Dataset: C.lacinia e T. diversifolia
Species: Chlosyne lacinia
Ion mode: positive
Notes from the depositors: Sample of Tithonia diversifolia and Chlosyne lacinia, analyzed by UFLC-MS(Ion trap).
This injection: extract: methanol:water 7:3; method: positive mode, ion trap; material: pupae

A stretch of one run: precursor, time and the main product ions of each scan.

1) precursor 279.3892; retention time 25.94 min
mz: [149.1513,190.8667,201.1024,205.1390,219.1350,223.1796,236.2732,261.1597]
h: [68.5,1.4,8.4,30.6,100.0,2.0,2.8,2.4]

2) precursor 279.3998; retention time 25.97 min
mz: [149.1306,167.1546,187.2107,191.0854,201.1656,205.1568,219.1108,233.2107,242.9601]
h: [49.7,2.1,5.1,1.1,32.8,17.7,100.0,1.8,2.0]

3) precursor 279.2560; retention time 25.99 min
mz: [149.1451,201.0698,205.0871,219.1375,243.1884]
h: [76.7,20.3,21.9,100.0,4.9]

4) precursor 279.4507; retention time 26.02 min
mz: [149.1130,161.1482,201.1503,205.0853,209.2412,215.2418,219.1656,221.0248,233.0545]
h: [27.4,1.8,23.9,38.5,1.4,1.7,100.0,2.0,2.0]

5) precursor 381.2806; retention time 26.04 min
mz: [173.1831,181.2073,187.1806,197.1120,201.1922,215.2099,225.1765,243.1415,247.2091,261.1697,275.1741,279.2360,293.2253,363.2598]
h: [23.3,34.0,23.0,38.6,18.8,73.4,37.7,100.0,18.0,90.2,27.9,20.5,19.8,15.1]

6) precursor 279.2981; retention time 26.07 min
mz: [149.1247,175.1692,201.1864,205.1440,219.0994]
h: [57.7,7.5,21.6,13.0,100.0]

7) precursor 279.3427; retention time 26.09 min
mz: [149.1272,167.0544,181.1480,186.9919,191.1471,201.1844,205.1205,215.1794,217.2413,219.1596,223.0851,233.2733,251.9304,261.1522]
h: [48.2,3.3,3.2,1.9,1.4,12.0,28.1,1.7,1.9,100.0,2.9,4.4,1.7,3.9]

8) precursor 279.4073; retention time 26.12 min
mz: [149.1131,175.1169,187.1169,201.0985,205.1300,219.1382,233.2310,256.0233,261.1793,264.1796]
h: [30.0,1.4,1.4,10.2,30.8,100.0,1.1,1.6,2.2,1.5]

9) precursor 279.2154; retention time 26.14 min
mz: [149.1404,161.2106,183.1481,195.1789,201.1798,202.0858,205.1038,219.1308,220.1481,222.1795,223.2264,233.1167,248.2734,261.1318]
h: [39.8,2.1,2.0,1.4,10.0,3.3,22.4,100.0,1.9,1.6,2.1,2.0,4.6,1.7]

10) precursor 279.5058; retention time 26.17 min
mz: [149.1151,167.1431,173.0543,187.2025,190.9629,195.2420,201.1392,205.1340,209.2092,219.1076,243.1817,251.1577,261.2042]
h: [46.3,1.2,1.2,3.4,2.4,2.9,11.0,17.1,1.8,100.0,1.8,2.5,2.2]

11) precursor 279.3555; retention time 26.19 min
mz: [149.1358,191.1483,201.1242,204.1474,205.1159,214.9605,219.1211,223.1168,233.1625,243.2110,248.1167,250.9296,254.1173,261.0941]
h: [56.2,1.9,14.5,1.1,28.1,2.5,100.0,3.1,6.1,3.5,3.9,2.9,4.3,3.4]

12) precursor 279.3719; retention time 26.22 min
mz: [149.1053,173.1794,201.1180,205.1491,219.1117,243.2731,261.2469]
h: [46.4,2.5,31.5,13.6,100.0,3.1,5.3]

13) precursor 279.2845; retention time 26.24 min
mz: [149.1017,167.1628,173.1768,201.1120,205.1680,210.9295,215.2106,219.1111,260.1483,261.1482,263.1483]
h: [56.3,3.2,3.9,16.3,31.0,2.1,3.4,100.0,2.1,1.7,3.0]

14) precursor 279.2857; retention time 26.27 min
mz: [149.1021,201.0952,205.1442,219.1348,223.2418,233.1796,261.2558,269.1171]
h: [50.1,14.1,15.0,100.0,2.5,1.4,4.2,4.5]

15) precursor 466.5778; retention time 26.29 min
mz: [155.0908,265.1794,302.1171,312.7057,385.3354,423.3221,448.4519,449.4330]
h: [1.0,1.6,1.1,1.3,1.0,6.4,100.0,10.8]

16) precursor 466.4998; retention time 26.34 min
mz: [392.4138,407.2435,423.3631,448.4120,448.6731,449.5280]
h: [1.3,1.5,1.7,100.0,1.8,2.7]

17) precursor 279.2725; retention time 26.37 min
mz: [149.1065,163.1171,187.0935,201.1603,203.1172,204.8071,205.0921,219.1512,220.2107,225.8660,235.1159,250.8978,261.2078]
h: [41.2,5.8,4.6,17.6,9.0,4.3,12.1,100.0,6.6,1.2,1.3,2.2,8.1]

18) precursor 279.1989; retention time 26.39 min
mz: [149.1452,159.1233,191.2106,197.2422,201.1285,205.0968,205.2450,219.1362,232.1797,233.0486,261.1494,263.2599,268.0545,270.0235]
h: [67.6,5.2,2.4,3.8,23.3,11.4,2.2,100.0,4.2,6.4,2.4,1.9,3.4,1.9]

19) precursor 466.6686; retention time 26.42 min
mz: [322.8360,423.3449,448.4192,449.4561]
h: [1.0,3.2,100.0,20.2]

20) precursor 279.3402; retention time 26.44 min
mz: [149.1461,175.1796,191.1790,201.1031,205.1638,215.2107,219.1573,247.1787,260.8986,261.1630]
h: [58.7,2.4,3.6,13.7,26.8,2.3,100.0,1.2,1.9,7.4]

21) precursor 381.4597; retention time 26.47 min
mz: [149.1009,159.1817,163.1308,181.1829,197.1806,199.1488,201.1593,215.2030,225.1723,233.2209,243.1677,261.1495,275.1581,279.1932]
h: [12.4,12.3,11.6,16.7,23.2,28.2,11.0,79.6,27.2,14.4,100.0,62.0,30.6,14.0]

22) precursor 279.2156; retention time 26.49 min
mz: [125.0853,149.1213,171.0545,180.2108,189.1480,201.1508,204.8724,205.1186,210.8983,219.1380,222.1796,223.2104,237.0856,249.0857]
h: [2.3,63.5,3.7,2.6,1.8,18.5,3.3,27.2,2.5,100.0,1.2,1.8,4.8,1.7]

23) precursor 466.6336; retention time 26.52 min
mz: [155.0821,302.0857,358.2109,394.2425,407.1796,411.2425,420.1408,421.1646,423.3047,430.2107,438.0230,448.4632,448.7926,449.4271]
h: [3.1,1.6,1.4,1.4,1.4,1.6,1.4,1.5,1.8,1.4,1.8,100.0,1.1,14.1]

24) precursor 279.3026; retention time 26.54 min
mz: [149.1338,191.1164,193.9935,201.1536,204.9337,205.1936,215.2105,219.1212,221.0859,235.1170]
h: [52.7,2.4,11.7,3.3,9.2,21.9,1.5,100.0,3.1,2.1]

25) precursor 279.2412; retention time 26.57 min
mz: [149.1393,167.1168,169.1795,187.1480,191.1798,201.1268,204.0231,205.1402,219.1584,220.1471,221.1166,233.2353,261.2819]
h: [35.4,1.1,1.9,3.3,1.1,19.8,4.0,16.5,100.0,1.2,6.5,2.6,4.9]

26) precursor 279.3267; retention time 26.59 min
mz: [149.1201,194.0233,201.1496,203.0229,203.9606,205.0432,205.1468,215.2107,219.1211,223.1796,233.1639,237.9489,261.2108,277.3100]
h: [96.5,2.1,16.9,3.7,4.9,22.5,2.6,3.7,100.0,4.6,5.8,4.2,4.0,6.2]

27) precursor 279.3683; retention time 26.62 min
mz: [149.1199,191.0856,201.1306,204.7903,205.1330,215.1714,219.1509,220.1678,238.0615,243.2499,260.2846,261.1866]
h: [44.8,1.1,13.6,4.9,19.6,1.7,100.0,1.1,1.4,2.1,1.4,1.1]

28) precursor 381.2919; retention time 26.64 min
mz: [169.1180,179.1254,181.1219,197.1677,199.1716,201.1157,215.1968,225.1966,243.1616,243.3020,247.1821,261.1559,275.1896,293.2483]
h: [25.4,16.9,29.0,57.0,35.5,31.5,100.0,37.1,66.3,14.6,18.5,95.8,42.3,23.4]

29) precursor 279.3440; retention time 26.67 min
mz: [149.1124,201.1186,205.1433,219.1584,233.1981,243.1796,247.2730,260.9293,261.2741]
h: [64.6,16.2,27.5,100.0,3.9,1.8,2.3,2.1,3.3]

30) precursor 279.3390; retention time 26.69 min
mz: [149.1357,167.1267,173.0545,201.1091,205.1269,219.1288,220.0858,223.2103,255.9593]
h: [40.2,2.6,1.2,35.1,30.8,100.0,2.6,1.8,1.3]

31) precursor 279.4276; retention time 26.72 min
mz: [149.1104,167.0567,191.1481,201.1161,201.2544,204.9482,205.1778,215.1793,219.1316,220.1774]
h: [49.5,4.6,1.7,15.0,1.6,8.9,11.4,1.1,100.0,1.1]

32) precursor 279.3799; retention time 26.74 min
mz: [149.1319,167.0539,194.0857,201.1492,205.1387,211.1788,219.0845,242.0536,247.2829,260.9920]
h: [30.2,1.6,1.9,15.7,18.9,1.1,100.0,1.7,4.5,1.9]

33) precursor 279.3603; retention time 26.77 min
mz: [81.1166,149.1100,161.2097,191.0857,193.9604,201.1337,204.8022,205.1503,219.1137,233.1304,261.0233]
h: [1.8,45.5,1.3,4.6,1.1,25.9,6.7,30.1,100.0,5.9,4.2]

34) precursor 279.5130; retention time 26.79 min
mz: [149.0825,150.1503,155.1172,163.0543,194.0542,201.1331,205.1128,219.1631,220.1482,223.1796,233.2107,242.1164,244.1794,274.0714]
h: [46.5,7.8,1.6,1.9,1.6,11.9,24.9,100.0,3.1,4.0,2.3,1.7,1.5,1.5]

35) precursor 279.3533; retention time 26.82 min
mz: [149.1441,191.1482,195.1794,201.1017,205.0970,215.1857,219.1475,223.0868,233.2046,243.1794,261.2390]
h: [37.3,2.3,1.0,12.1,18.7,3.2,100.0,4.2,3.8,2.1,5.4]

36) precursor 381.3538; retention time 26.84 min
mz: [161.1599,179.1226,181.1713,187.2011,197.1423,201.2162,215.1745,225.1470,233.1820,243.1924,247.2166,261.1937,275.1874,293.2487]
h: [12.7,19.3,42.6,21.1,37.9,13.4,53.0,21.5,18.2,100.0,17.9,62.7,13.2,12.6]

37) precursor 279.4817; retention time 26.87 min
mz: [149.1483,163.1170,167.1481,173.1482,191.1488,199.1171,201.0912,203.1158,204.8511,205.0829,219.1128,223.2619,242.1792,261.2408]
h: [56.5,7.3,1.5,3.6,3.0,4.1,27.3,1.6,5.8,15.1,100.0,5.7,4.9,7.3]

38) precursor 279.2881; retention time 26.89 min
mz: [149.1133,163.1170,167.0827,173.1481,189.1792,201.1233,205.1254,207.1171,217.2422,219.1499,222.2733,247.2417,255.8359,261.2420]
h: [51.7,2.8,2.1,1.7,2.1,16.4,21.5,1.9,2.0,100.0,4.0,1.1,1.5,1.9]

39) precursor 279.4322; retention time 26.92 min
mz: [149.1079,149.9989,177.2110,194.2103,201.1287,205.1744,219.1367,219.9291,221.1981,222.1479,251.0544,261.2299]
h: [61.8,4.5,1.2,1.8,8.0,26.9,100.0,1.7,3.5,3.4,1.6,5.0]

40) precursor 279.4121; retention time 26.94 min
mz: [149.1559,150.1481,167.0855,201.2453,204.8046,205.1980,219.1556,223.0853,233.1471,243.1814]
h: [100.0,3.3,2.0,19.3,4.2,34.4,98.9,3.0,1.4,2.8]

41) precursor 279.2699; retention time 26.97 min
mz: [149.1604,191.1481,195.2128,199.2107,201.1511,205.1795,219.1239,220.1780,221.0544,222.2082,243.0808,255.9284,261.2731,264.1167]
h: [37.7,2.7,3.1,1.7,23.3,25.4,100.0,1.2,1.5,2.4,2.2,3.7,2.3,2.0]

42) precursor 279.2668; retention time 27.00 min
mz: [146.9921,149.0940,167.0856,189.1480,191.1792,201.1236,205.1335,219.1109,220.2103,260.1484,261.2731]
h: [1.7,46.3,2.6,1.1,1.9,10.9,28.7,100.0,1.4,2.4,1.9]

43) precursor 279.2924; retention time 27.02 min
mz: [149.1058,159.0544,190.2109,201.0774,205.1097,215.2108,218.2108,219.1058,220.1170,223.1784,238.0236,244.1793]
h: [70.2,2.5,2.2,10.8,28.0,5.3,3.9,100.0,2.8,4.7,3.1,2.9]

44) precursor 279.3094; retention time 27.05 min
mz: [147.1171,149.1404,189.2109,201.1244,205.1324,215.2106,219.1273,233.2669,237.1165]
h: [2.1,52.7,1.5,19.2,30.2,2.2,100.0,2.9,1.5]

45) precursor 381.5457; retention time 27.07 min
mz: [147.1638,161.2048,171.0540,181.1951,197.2174,199.2014,201.1854,215.1809,225.1668,243.1899,261.2216,275.2045,279.1840,293.2357]
h: [8.2,12.1,11.9,40.4,28.0,14.5,20.7,57.5,27.6,100.0,77.8,35.9,12.8,19.0]

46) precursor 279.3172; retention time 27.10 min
mz: [149.1215,164.2107,167.1207,189.1170,201.1814,202.1483,205.1794,219.1401,223.2719,250.1795,251.0594,261.1770]
h: [84.6,4.3,3.5,1.6,10.9,1.5,23.3,100.0,1.1,7.2,6.4,7.4]

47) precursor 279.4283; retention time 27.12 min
mz: [97.1167,149.1190,201.1583,205.1542,215.1794,219.1021,238.9605,243.0856]
h: [6.0,29.8,13.8,24.2,3.4,100.0,1.3,3.3]

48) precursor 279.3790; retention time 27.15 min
mz: [149.1503,167.1167,201.1590,205.0950,219.1088,223.1861,233.2104,243.2414,261.3278]
h: [68.7,4.8,17.9,27.5,100.0,7.7,3.1,1.3,4.2]

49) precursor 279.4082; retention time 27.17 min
mz: [81.1164,145.1471,149.0997,201.1232,205.1296,219.1318,220.0858,221.1010,235.2420,250.0230,250.3076,252.1485,255.9607,261.1937]
h: [2.1,1.1,56.7,16.3,29.7,100.0,2.2,3.0,4.0,1.5,2.3,1.1,1.4,4.1]

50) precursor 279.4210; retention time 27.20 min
mz: [149.0983,167.1168,173.2104,201.1203,205.1424,219.1169,222.0331,223.1799,238.0544,256.9615,261.1794]
h: [60.1,3.4,1.6,18.8,23.3,100.0,2.6,1.3,4.0,5.8,1.6]

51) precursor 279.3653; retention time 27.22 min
mz: [149.0873,165.1167,191.1796,201.1392,205.1795,219.1518,223.1792,243.2496,261.1826]
h: [37.2,1.0,2.9,16.7,17.3,100.0,2.2,3.5,4.9]

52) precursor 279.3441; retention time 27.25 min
mz: [149.1286,190.9982,191.1935,201.1536,205.1993,215.0851,219.1323,222.1471,225.1796,243.1238,251.0291,261.0854,262.2415,263.1785]
h: [51.4,5.4,3.8,13.1,14.7,1.0,100.0,1.2,2.6,4.5,5.9,2.8,2.5,1.2]

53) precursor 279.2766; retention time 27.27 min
mz: [134.1797,149.1001,167.1477,201.1020,205.1481,214.8980,219.1106,223.1483,270.3358,274.7106]
h: [4.4,80.6,1.3,20.0,9.9,1.2,100.0,7.4,4.9,1.8]

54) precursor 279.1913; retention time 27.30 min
mz: [149.1414,201.1168,205.0969,219.1087,223.1003,232.1793,233.1839,261.1168,263.2419]
h: [70.3,19.6,18.7,100.0,10.5,2.8,4.5,2.0,2.7]

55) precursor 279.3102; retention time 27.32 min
mz: [149.1373,191.1797,201.1124,204.9908,205.1819,219.1220,220.8982,223.1632,233.0855,237.2106,243.1478,256.0856,261.2011,273.9618]
h: [59.8,3.3,19.3,11.5,15.1,100.0,6.3,2.9,1.6,2.7,1.2,1.5,1.8,3.3]

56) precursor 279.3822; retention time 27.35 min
mz: [129.0224,149.0959,167.1170,173.1473,191.0859,196.1484,201.1958,204.0877,205.1052,207.1481,215.1573,219.1327,223.1143,233.0231]
h: [1.7,41.7,3.0,2.8,2.3,3.1,17.1,7.7,39.5,1.9,3.8,100.0,5.6,3.1]

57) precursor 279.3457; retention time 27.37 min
mz: [149.1348,167.2024,169.1168,173.0858,190.0897,201.0956,205.1715,218.2727,219.1412,223.2107,232.2419,233.0688,251.0742,258.1795]
h: [81.1,4.3,4.2,5.8,4.5,18.5,37.9,2.1,100.0,5.4,2.0,5.9,2.4,2.2]

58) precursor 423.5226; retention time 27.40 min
mz: [243.1480,275.1178,309.2109,311.1502,331.3047,332.0778,338.1794,353.3600,354.9947,367.3123,376.8369,377.1495,404.9297,407.1753]
h: [10.6,16.4,13.4,16.6,11.6,31.7,18.2,100.0,42.6,31.7,11.0,26.5,18.8,36.7]

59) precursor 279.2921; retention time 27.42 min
mz: [149.1052,173.1480,191.1788,199.1484,200.9311,201.1497,204.8618,205.1590,211.0552,219.1640,223.1403,242.9608,261.2720]
h: [65.5,4.2,1.9,5.0,8.9,1.8,10.9,20.5,12.1,100.0,8.7,1.1,7.0]

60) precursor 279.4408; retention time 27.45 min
mz: [149.1438,167.0860,187.2105,201.1167,205.0898,205.2384,219.1210,221.0857,237.9919,242.9920,249.1790,261.3035]
h: [38.2,2.8,3.6,8.4,17.2,4.5,100.0,5.0,2.2,1.7,2.0,1.6]

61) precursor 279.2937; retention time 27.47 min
mz: [149.1674,151.1479,167.0812,184.1794,194.1159,201.1412,205.0967,207.2417,209.1796,213.2419,219.1195,220.2422,235.2109,243.1170]
h: [40.0,7.6,12.8,2.6,2.5,23.6,27.2,2.9,2.5,8.4,100.0,2.4,4.2,2.7]

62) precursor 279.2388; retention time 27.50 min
mz: [149.1307,160.1794,167.0840,191.1792,201.1153,205.0159,205.2088,219.1243,237.9606]
h: [98.5,2.5,1.4,4.6,29.5,33.8,10.5,100.0,9.0]

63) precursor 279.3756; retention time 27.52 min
mz: [149.1468,167.1741,201.1362,204.2107,204.8851,205.1424,211.1482,215.2419,219.1410,221.0227,223.1899,237.1476,238.0856,244.2731]
h: [42.3,4.1,13.0,1.9,5.0,14.4,1.7,3.0,100.0,1.6,2.9,1.7,2.0,2.8]

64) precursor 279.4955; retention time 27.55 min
mz: [133.0543,149.1479,191.1800,201.1230,205.1615,219.1104,237.1169,247.2418,261.1488]
h: [1.6,49.7,5.1,15.6,28.5,100.0,3.9,3.3,6.4]

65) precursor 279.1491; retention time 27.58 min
mz: [149.1166,167.1476,201.0886,203.1165,205.1495,210.9920,219.1345,223.2312,232.9610,261.2391,264.2417]
h: [49.2,1.1,4.5,1.6,19.0,1.3,100.0,1.7,1.8,6.0,1.4]

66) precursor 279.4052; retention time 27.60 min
mz: [149.1045,167.1484,201.1371,205.2084,219.1491,220.2103,233.1490,237.1424,255.9479,261.2103]
h: [30.8,1.4,9.5,13.8,100.0,2.8,2.4,1.4,6.5,1.1]

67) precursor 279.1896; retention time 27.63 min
mz: [105.1170,149.1469,159.0232,187.2415,193.9917,201.1236,201.2420,205.1346,215.2457,219.1588,220.0232,243.1163,249.8362]
h: [3.0,51.1,1.8,2.5,1.9,16.6,3.3,31.0,7.0,100.0,3.7,1.1,2.9]

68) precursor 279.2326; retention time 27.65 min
mz: [149.0977,173.1796,201.1031,204.2095,205.1333,210.9609,219.1366,222.2418,223.1794,233.1753,243.1170,251.0857,256.0235,261.2149]
h: [73.2,1.8,17.0,1.3,18.8,2.0,100.0,3.2,2.1,2.3,3.1,3.1,2.6,4.2]

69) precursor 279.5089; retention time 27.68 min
mz: [121.0860,149.1288,174.1794,185.0857,187.1743,201.0814,205.1662,215.1168,219.1566,248.1796]
h: [1.0,19.7,1.1,4.7,2.6,12.4,8.9,1.5,100.0,6.2]

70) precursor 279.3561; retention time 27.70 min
mz: [149.0912,183.0859,187.0854,191.1481,201.1520,204.8136,205.1315,219.1230,221.0264,223.1169,233.2918,243.1172,261.9605]
h: [35.4,1.2,2.7,1.4,17.8,5.8,10.5,100.0,2.7,2.5,2.4,1.4,1.3]

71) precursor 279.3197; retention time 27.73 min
mz: [147.1793,149.1268,163.1473,165.0232,173.0854,187.2113,201.1387,205.1042,205.2633,219.1157,222.1531,223.1796,241.7733,261.0859]
h: [6.2,67.7,1.2,3.0,2.5,1.4,15.4,42.3,6.0,100.0,2.2,1.9,1.7,4.3]

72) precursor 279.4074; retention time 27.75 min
mz: [149.1128,151.0858,173.2107,201.1231,204.0556,205.0836,208.1793,215.0857,219.1341,233.2381,234.1170,235.1469,261.2419]
h: [60.9,1.8,6.8,11.7,2.2,14.1,3.2,2.2,100.0,3.8,6.4,1.5,8.6]

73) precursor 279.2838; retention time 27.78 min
mz: [149.1210,191.1170,201.1111,205.1046,219.1483,222.2419,223.0800,224.9606,243.1481]
h: [35.3,3.4,11.7,17.6,100.0,2.7,2.7,1.0,2.1]

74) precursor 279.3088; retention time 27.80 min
mz: [149.1533,191.2090,201.1073,204.1679,205.1034,219.1593,261.1480,262.1170]
h: [53.5,3.8,11.0,2.3,17.5,100.0,2.1,3.2]

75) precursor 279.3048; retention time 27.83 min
mz: [149.1302,159.1171,167.0545,201.1210,205.0469,205.2516,219.1083,219.9601,223.2420,243.1483,261.2416]
h: [40.9,1.2,4.5,12.1,11.4,6.0,100.0,1.2,2.7,1.2,2.3]

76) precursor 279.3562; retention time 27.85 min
mz: [149.1227,159.1170,173.0858,188.0232,201.0741,201.2251,202.1169,205.1598,219.1791,223.1332,243.2419,251.9919,260.1749,261.2638]
h: [51.1,2.3,3.1,1.3,10.0,3.3,1.7,14.9,100.0,3.2,2.2,3.5,1.9,2.5]

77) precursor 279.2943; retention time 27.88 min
mz: [129.1478,149.1460,201.1080,204.8369,205.1439,219.1154,220.2101,222.2422,223.1819,238.2110,251.0234,261.3044]
h: [1.4,48.5,19.3,3.6,18.3,100.0,1.0,1.0,3.0,1.1,2.0,2.9]

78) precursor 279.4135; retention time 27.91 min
mz: [121.0853,149.1192,167.0546,201.1667,205.1882,215.0846,219.1550,222.2732,223.1482,237.9606,242.8986,255.9292,261.2412]
h: [1.2,77.7,2.5,11.6,25.4,1.3,100.0,4.7,2.0,3.7,1.6,2.1,2.6]

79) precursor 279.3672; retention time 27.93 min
mz: [149.1305,165.1793,197.2103,201.1340,203.1739,205.2170,219.1309,223.0560,238.0857,255.0856,262.2107,270.0236]
h: [38.5,2.0,1.4,21.5,2.8,7.9,100.0,3.5,3.6,2.1,1.0,1.3]

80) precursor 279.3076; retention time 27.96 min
mz: [149.1013,201.1720,204.9988,217.0858,219.1411,220.1796,223.2105,237.0945,241.8990,252.0855,261.3251,263.2422]
h: [48.9,12.5,7.6,5.1,100.0,1.3,1.4,3.7,1.1,3.4,2.9,1.1]

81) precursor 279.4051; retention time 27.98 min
mz: [149.1169,187.1792,201.1277,204.7772,205.1168,219.1330,220.9919,223.1048,233.1484,243.0547,255.9598]
h: [47.9,2.1,22.4,12.5,40.0,100.0,5.0,6.2,1.6,2.8,1.5]

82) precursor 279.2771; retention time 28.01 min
mz: [129.0539,141.1790,149.1178,191.1823,200.9614,201.1805,204.1791,205.1446,210.9293,215.1170,219.1411,223.1795,246.0857,263.9919]
h: [1.7,1.1,57.5,2.7,1.9,7.0,2.6,23.2,6.7,3.3,100.0,3.8,1.5,8.7]

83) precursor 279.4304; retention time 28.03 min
mz: [149.1409,167.1477,169.1794,199.0236,201.0993,205.1590,215.1792,219.1288,223.1796,233.0550,234.1171,237.1792,261.1172]
h: [50.2,1.6,1.4,1.7,12.9,22.3,2.2,100.0,1.4,1.7,2.4,3.2,2.4]

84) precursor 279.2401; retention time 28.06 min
mz: [81.0851,149.1129,167.1245,171.1795,172.9998,201.1244,205.1448,211.2105,219.1306,220.9286,242.1171,251.0226]
h: [2.6,47.6,5.4,1.9,1.9,21.3,18.6,2.1,100.0,1.3,3.3,1.2]

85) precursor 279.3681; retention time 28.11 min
mz: [149.1136,201.1400,205.1273,219.1160,219.9920,223.1964,242.7442,242.9692,243.2119,261.0232]
h: [32.8,29.7,53.9,100.0,7.4,17.7,10.4,1.5,4.3,3.1]

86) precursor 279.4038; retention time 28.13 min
mz: [133.1165,149.1004,159.0544,179.1795,194.0233,201.1461,205.1874,219.1339,232.9608,237.8982,242.0537,261.1483]
h: [1.2,28.0,3.0,1.2,2.0,14.7,18.9,100.0,3.9,2.3,1.1,3.2]

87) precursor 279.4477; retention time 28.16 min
mz: [149.0957,167.0851,171.1794,191.1189,201.1273,202.1789,204.1835,205.1898,210.9603,219.1272,221.9606,237.2108,261.2542]
h: [69.5,1.3,3.0,4.0,20.7,1.1,1.4,29.6,2.0,100.0,3.7,2.7,4.4]

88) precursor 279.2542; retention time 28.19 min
mz: [149.1030,167.0854,173.0855,193.9605,201.1071,201.2126,205.1593,215.1278,219.1575,237.2107,243.1389,253.0545]
h: [48.6,3.2,2.7,1.4,20.8,3.1,29.9,2.6,100.0,3.7,5.9,2.5]

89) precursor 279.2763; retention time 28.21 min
mz: [149.1292,173.0860,180.1793,201.1009,205.1189,219.1250,223.1020,237.9294,243.0551]
h: [51.6,1.4,3.3,4.8,10.9,100.0,7.0,1.3,3.4]

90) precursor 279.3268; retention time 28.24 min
mz: [149.1160,195.2096,201.1298,204.2520,204.8044,205.1705,207.9607,217.2108,219.1239,223.1510,238.0547,243.2419]
h: [50.0,1.2,8.8,4.4,5.9,24.2,2.5,2.9,100.0,3.1,1.6,1.5]

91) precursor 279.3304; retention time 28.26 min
mz: [149.1409,167.0859,201.2020,205.0652,211.1162,215.1482,219.1668,220.1166,223.2109,233.2394,242.0433,243.1168,259.9296,261.1198]
h: [61.2,4.4,18.6,24.6,1.4,3.3,100.0,3.3,2.0,3.5,2.9,2.8,3.2,8.3]
